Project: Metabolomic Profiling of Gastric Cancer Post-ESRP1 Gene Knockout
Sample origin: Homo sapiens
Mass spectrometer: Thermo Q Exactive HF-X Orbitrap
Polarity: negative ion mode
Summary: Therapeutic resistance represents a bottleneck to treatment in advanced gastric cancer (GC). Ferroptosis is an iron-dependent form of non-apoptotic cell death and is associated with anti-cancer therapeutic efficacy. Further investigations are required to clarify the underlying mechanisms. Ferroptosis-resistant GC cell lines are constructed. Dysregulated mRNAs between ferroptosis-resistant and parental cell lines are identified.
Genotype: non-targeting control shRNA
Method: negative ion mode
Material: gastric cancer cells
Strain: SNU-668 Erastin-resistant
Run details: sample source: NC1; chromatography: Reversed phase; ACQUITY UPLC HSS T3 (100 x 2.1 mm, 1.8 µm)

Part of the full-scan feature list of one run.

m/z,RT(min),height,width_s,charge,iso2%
398.7591,0.01,3.5e6,1,-,-
134.8639,0.01,3.3e6,2,-,-
288.8061,0.01,2.9e6,1,-,-
306.8681,0.01,2.8e6,1,-,-
472.7592,0.01,2.3e6,1,-,-
290.8029,0.01,1.8e6,1,-,-
310.8644,0.01,1.6e6,1,-,-
105.9348,0.01,1.5e6,1,-,-
144.9423,0.01,1.4e6,1,-,-
342.8243,0.01,1.3e6,1,-,-
450.8382,0.01,1.3e6,1,-,-
228.8291,0.01,5.4e5,1,-,-
147.9380,0.01,5.0e5,1,-,-
300.8315,0.02,3.5e6,1,-,-
231.9312,0.02,2.4e6,2,-,-
324.8343,0.02,1.7e6,1,-,-
296.8393,0.02,1.5e6,1,-,-
199.8862,0.02,1.4e6,1,-,-
104.9269,0.02,1.0e6,1,-,-
87.9242,0.02,9.7e5,1,-,-
340.8536,0.02,8.7e5,1,-,-
141.9116,0.02,8.6e5,1,-,-
330.8253,0.02,6.1e5,1,-,-
119.9141,0.02,5.8e5,1,-,-
163.9279,0.02,4.4e5,1,-,-
89.9246,0.02,4.0e5,1,-,-
153.8990,0.02,7.5e5,1,-,-
145.9407,0.02,5.4e5,1,-,-
442.8071,0.02,4.7e5,2,-,-
158.8458,0.03,1.7e6,2,-,-
284.8509,0.03,5.6e5,3,1,81
216.8765,0.03,4.7e5,2,-,-
296.7432,0.03,5.4e5,1,-,-
162.8765,0.03,3.4e5,2,-,-
162.7988,0.04,2.8e5,2,-,-
118.9258,0.05,7.8e5,2,-,-
127.8692,0.05,3.8e5,17,-,-
219.8449,0.05,3.3e5,18,-,-
159.8591,0.06,1.1e6,22,-,-
221.8512,0.06,7.1e5,22,-,-
125.8721,0.06,5.3e5,22,-,-
200.8047,0.06,4.7e5,19,1,-
177.8439,0.07,1.1e6,22,-,-
134.8935,0.07,9.4e5,2,-,-
203.8437,0.07,8.0e5,22,-,-
223.8482,0.07,7.4e5,22,1,33
181.8379,0.07,3.7e5,13,-,-
265.8507,0.07,3.3e5,17,-,-
102.9557,0.07,1.2e6,4,-,-
179.8410,0.07,1.0e6,22,-,-
201.8014,0.08,3.8e6,22,-,-
161.8489,0.08,4.8e5,17,-,-
211.8303,0.08,4.0e5,22,-,-
290.8534,0.08,4.4e5,6,-,-
280.8245,0.08,3.3e5,5,-,-
194.9051,0.09,3.5e5,5,-,-
114.9330,0.09,3.0e6,7,-,-
210.8506,0.09,4.0e5,7,-,-
203.7984,0.09,3.3e5,13,-,-
164.8387,0.09,3.2e5,5,-,-
154.8678,0.09,2.8e5,5,-,-
163.8965,0.10,3.4e6,7,1,-
134.8936,0.10,2.4e6,5,-,-
153.8676,0.10,2.2e6,7,-,-
173.9253,0.10,2.1e6,7,-,-
193.8148,0.10,2.0e6,22,-,-
99.9246,0.10,2.0e6,6,-,-
216.8532,0.10,1.8e6,5,-,-
155.8645,0.10,1.4e6,7,-,-
100.9325,0.10,1.1e6,7,-,-
132.9224,0.10,8.1e5,7,-,-
136.8906,0.10,7.9e5,7,-,-
439.6833,0.10,5.3e5,11,-,-
174.8738,0.10,3.1e5,7,-,-
220.8795,0.10,9.2e5,7,-,-
144.9224,0.10,1.4e6,8,-,-
111.0189,0.10,1.2e6,1,-,-
164.8968,0.10,4.6e5,6,-,-
113.9251,0.10,3.7e5,5,-,-
217.8535,0.10,3.6e5,4,-,-
261.8507,0.10,3.3e5,6,-,-
212.8478,0.10,3.2e5,6,-,-
297.7328,0.10,3.0e5,5,-,-
256.8459,0.10,2.8e5,4,-,-
225.8968,0.11,8.0e5,22,-,-
119.9064,0.11,4.5e5,7,-,-
184.9152,0.11,3.3e5,8,-,-
579.0257,0.11,3.3e5,21,-,-
241.7929,0.11,2.9e5,6,-,-
208.8245,0.11,2.9e5,5,-,-
165.8935,0.11,1.2e6,8,-,-
174.8863,0.11,7.1e5,8,-,-
230.9084,0.12,9.9e5,8,1,17
197.9017,0.12,8.9e5,22,-,-
90.9864,0.12,6.3e5,4,-,-
199.8986,0.12,3.4e5,22,-,-
135.8938,0.12,2.8e5,7,-,-
130.9826,0.13,1.1e6,7,-,-
116.9516,0.13,7.4e5,4,-,-
91.0191,0.13,6.2e5,4,-,-
